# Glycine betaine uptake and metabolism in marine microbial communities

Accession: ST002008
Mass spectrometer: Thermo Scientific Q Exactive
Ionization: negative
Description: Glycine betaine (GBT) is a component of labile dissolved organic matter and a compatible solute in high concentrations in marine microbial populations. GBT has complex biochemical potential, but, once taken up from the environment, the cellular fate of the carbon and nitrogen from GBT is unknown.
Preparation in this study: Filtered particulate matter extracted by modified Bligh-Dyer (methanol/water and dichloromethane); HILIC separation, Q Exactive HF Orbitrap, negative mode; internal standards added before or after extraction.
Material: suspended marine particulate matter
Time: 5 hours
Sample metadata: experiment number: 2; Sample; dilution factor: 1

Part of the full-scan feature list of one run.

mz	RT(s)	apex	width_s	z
147.0665	932	5.1e5	6	-
61.0173	932	4.7e5	11	-
144.0556	932	4.6e5	4	-
121.0395	932	4.6e5	5	-
149.0458	932	4.5e5	7	-
116.0242	932	4.1e5	12	-
160.0506	932	3.8e5	6	-
187.0617	932	3.7e5	7	-
89.0132	932	3.6e5	5	-
177.0773	932	3.5e5	19	-
198.0779	932	3.4e5	6	-
161.0458	932	3.4e5	10	-
125.0344	932	3.2e5	20	-
146.0713	932	3.1e5	20	-
173.0459	932	3.1e5	11	-
166.0612	932	2.7e5	5	-
152.0455	932	2.4e5	16	-
160.0619	932	2.4e5	13	-
60.9793	932	2.4e5	7	-
164.0456	932	2.3e5	10	-
188.0570	932	2.2e5	8	-
191.0568	932	2.2e5	9	-
225.0890	932	2.1e5	17	-
174.0664	932	2.1e5	27	-
139.0501	932	2.0e5	10	-
229.0839	932	1.9e5	7	-
94.0285	932	1.8e5	18	-
147.0301	932	1.8e5	14	-
179.0565	932	1.7e5	10	-
158.0463	932	1.6e5	8	-
196.0622	932	1.6e5	7	-
183.0667	932	1.5e5	9	-
193.0722	932	1.4e5	10	-
158.0713	932	1.2e5	10	-
166.0533	932	1.2e5	6	-
242.1043	932	1.0e5	8	-
154.0613	932	9.6e4	9	-
185.0825	933	1.6e5	10	-
227.8017	934	2.1e5	17	-
123.9009	936	1.3e5	13	-
